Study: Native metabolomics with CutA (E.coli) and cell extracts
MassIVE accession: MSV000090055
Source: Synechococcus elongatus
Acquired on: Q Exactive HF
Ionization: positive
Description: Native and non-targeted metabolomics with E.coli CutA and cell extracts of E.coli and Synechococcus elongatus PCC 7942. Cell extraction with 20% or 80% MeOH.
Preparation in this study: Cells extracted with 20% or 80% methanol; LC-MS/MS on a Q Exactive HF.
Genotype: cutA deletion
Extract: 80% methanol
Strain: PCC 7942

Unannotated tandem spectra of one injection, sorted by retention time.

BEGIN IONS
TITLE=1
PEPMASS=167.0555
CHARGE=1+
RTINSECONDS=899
59.889 316
79.922 277
116.967 283
167.056 999
END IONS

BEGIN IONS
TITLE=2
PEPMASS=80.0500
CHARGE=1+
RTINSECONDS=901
52.186 28
53.003 566
53.998 106
55.089 27
80.050 999
END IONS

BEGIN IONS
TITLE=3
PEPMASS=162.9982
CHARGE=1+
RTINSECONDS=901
80.946 298
97.008 344
98.956 86
116.966 552
133.008 155
135.023 96
137.039 92
139.982 999
145.008 260
151.018 450
END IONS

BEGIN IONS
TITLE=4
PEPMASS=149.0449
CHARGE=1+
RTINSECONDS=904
65.039 132
73.048 489
73.051 107
75.027 236
91.058 999
93.037 509
121.029 400
121.039 86
121.065 99
149.045 514
END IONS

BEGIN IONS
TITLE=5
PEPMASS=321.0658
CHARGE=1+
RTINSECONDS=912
149.012 68
154.981 218
172.992 165
199.008 420
211.007 180
228.974 100
229.019 999
246.980 127
303.317 140
303.354 63
END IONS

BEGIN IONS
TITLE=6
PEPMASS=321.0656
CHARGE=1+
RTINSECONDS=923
149.012 75
154.981 219
172.993 118
180.997 87
199.008 414
211.007 190
220.998 168
229.019 999
246.979 143
303.317 57
END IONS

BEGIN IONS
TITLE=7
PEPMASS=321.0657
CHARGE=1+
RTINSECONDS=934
142.982 73
154.982 230
172.992 106
180.997 97
199.008 513
211.008 234
221.017 126
228.975 63
229.019 999
246.980 102
END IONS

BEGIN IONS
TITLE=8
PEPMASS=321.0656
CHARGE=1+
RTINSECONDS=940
142.982 83
149.012 65
154.982 216
168.996 58
172.992 104
180.997 95
199.008 416
211.008 221
229.018 999
246.979 111
END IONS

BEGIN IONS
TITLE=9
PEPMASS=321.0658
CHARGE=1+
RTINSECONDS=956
149.012 51
154.982 288
168.997 60
172.994 74
180.998 103
199.008 441
211.008 224
228.969 108
229.018 999
246.979 142
END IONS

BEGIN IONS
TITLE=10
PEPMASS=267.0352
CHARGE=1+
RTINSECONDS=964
73.047 734
91.058 999
152.933 173
229.002 260
252.984 281
264.319 164
264.789 168
END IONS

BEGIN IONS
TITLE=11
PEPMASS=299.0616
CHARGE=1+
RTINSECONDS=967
73.047 150
91.058 259
93.054 49
227.040 70
267.020 70
268.997 340
281.053 51
283.048 129
285.028 999
299.061 512
END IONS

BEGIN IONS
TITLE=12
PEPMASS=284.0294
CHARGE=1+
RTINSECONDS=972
73.047 269
91.058 487
93.055 278
233.135 200
237.953 211
269.975 891
269.998 999
END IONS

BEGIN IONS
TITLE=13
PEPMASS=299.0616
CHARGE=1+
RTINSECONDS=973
73.047 100
75.044 41
91.058 255
227.041 46
267.018 54
268.996 393
283.052 159
285.028 999
299.064 163
END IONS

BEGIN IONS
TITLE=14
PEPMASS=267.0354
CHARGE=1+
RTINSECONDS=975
73.047 487
91.058 999
177.120 56
211.026 71
225.223 67
227.020 78
229.001 200
252.982 168
265.019 112
267.032 107
END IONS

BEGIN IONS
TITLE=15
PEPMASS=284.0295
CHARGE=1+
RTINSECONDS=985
62.894 150
73.047 435
74.047 188
75.943 154
91.057 546
92.057 216
118.865 157
143.911 141
269.975 860
269.998 999
END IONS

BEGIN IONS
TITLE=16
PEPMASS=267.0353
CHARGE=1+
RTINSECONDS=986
57.939 43
73.047 479
91.058 999
211.026 60
227.022 61
229.002 235
250.966 50
252.984 172
265.020 85
267.032 84
END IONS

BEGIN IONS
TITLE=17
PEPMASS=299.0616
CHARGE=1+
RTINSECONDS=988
73.047 122
91.058 237
93.055 70
225.042 47
227.040 92
267.016 56
268.996 347
283.051 152
285.028 999
299.062 89
END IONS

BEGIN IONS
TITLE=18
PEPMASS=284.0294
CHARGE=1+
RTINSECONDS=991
73.047 200
77.895 147
91.058 579
93.055 184
214.249 157
269.802 150
269.977 999
270.000 842
END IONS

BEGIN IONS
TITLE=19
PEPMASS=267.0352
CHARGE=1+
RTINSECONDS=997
73.047 482
91.058 999
225.223 81
227.022 94
229.002 323
251.976 54
252.984 145
265.020 78
267.032 100
END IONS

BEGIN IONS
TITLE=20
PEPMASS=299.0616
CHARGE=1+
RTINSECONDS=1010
73.048 112
91.058 214
93.055 54
221.755 51
227.040 89
268.997 342
283.050 153
285.028 999
299.061 86
END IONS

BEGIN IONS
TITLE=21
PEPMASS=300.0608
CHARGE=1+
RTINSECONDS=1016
91.058 230
94.081 139
107.982 172
223.072 250
226.047 170
269.997 348
284.049 194
285.030 222
286.029 999
300.062 230
END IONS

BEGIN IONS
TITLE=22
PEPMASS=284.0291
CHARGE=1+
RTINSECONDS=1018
73.047 375
76.104 148
91.058 386
93.055 239
224.946 213
269.976 999
269.999 869
END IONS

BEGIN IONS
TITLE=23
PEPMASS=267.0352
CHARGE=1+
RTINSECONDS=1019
73.047 541
91.058 999
120.120 55
227.021 119
229.001 374
252.982 207
265.019 74
267.032 82
END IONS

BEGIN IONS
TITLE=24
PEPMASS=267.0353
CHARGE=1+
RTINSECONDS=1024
73.047 616
91.058 999
225.042 61
227.021 98
229.002 282
247.011 56
248.991 58
252.984 180
265.021 122
267.034 135
END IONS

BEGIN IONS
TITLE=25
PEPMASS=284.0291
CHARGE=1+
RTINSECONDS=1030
58.950 185
73.047 236
74.047 209
91.058 567
93.055 259
163.040 192
219.012 185
231.998 181
269.977 999
269.999 822
END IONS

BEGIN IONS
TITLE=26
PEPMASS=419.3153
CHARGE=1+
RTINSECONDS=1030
57.071 490
71.086 999
85.102 460
149.023 910
END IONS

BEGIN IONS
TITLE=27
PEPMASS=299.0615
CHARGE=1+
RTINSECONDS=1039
73.047 117
91.058 231
93.055 77
227.041 75
268.998 348
283.051 180
285.028 999
299.060 60
END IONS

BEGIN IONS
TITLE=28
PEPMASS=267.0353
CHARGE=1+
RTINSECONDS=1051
73.047 503
91.058 999
222.018 93
222.044 85
225.042 65
229.000 230
251.004 69
252.983 182
265.020 135
267.035 157
END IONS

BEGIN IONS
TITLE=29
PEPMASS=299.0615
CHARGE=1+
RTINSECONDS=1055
73.047 117
91.058 250
93.055 65
227.040 133
267.019 48
268.997 391
283.049 167
285.028 999
299.061 89
END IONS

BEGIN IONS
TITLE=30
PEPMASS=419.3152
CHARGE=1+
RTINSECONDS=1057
57.071 509
71.086 999
85.102 544
149.023 875
END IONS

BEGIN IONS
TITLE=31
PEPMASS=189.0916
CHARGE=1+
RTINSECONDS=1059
149.045 93
150.045 223
167.055 332
168.056 999
END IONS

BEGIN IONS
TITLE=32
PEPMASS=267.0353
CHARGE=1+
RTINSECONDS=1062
73.047 485
91.058 999
93.037 53
160.913 47
227.022 95
229.001 270
247.010 83
252.983 181
265.020 152
267.035 169
END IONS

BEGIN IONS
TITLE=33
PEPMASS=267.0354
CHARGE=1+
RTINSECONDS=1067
73.047 504
91.058 999
182.054 47
222.016 51
222.040 147
227.021 62
229.002 256
247.012 77
252.983 230
267.035 144
END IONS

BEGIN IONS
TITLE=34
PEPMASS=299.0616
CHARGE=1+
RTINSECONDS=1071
73.048 130
91.058 220
93.055 89
225.043 48
227.040 71
267.018 42
268.996 346
283.049 200
285.028 999
299.062 79
END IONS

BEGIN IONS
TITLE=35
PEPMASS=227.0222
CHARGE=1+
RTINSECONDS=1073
102.005 515
131.975 596
211.088 449
223.082 999
END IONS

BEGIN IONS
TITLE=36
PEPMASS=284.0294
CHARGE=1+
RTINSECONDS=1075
73.047 236
79.908 116
91.058 439
93.055 148
117.133 135
194.766 146
199.886 139
269.975 560
269.998 999
END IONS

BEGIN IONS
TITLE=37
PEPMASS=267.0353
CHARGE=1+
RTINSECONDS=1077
73.047 500
91.058 999
211.027 64
224.945 69
227.021 122
229.001 284
247.013 69
252.984 202
265.018 89
267.034 129
END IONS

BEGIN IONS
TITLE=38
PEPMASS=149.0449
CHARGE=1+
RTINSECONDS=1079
65.039 115
73.047 382
75.027 223
91.058 999
93.037 428
93.055 104
121.029 238
121.065 71
133.015 50
149.045 430
END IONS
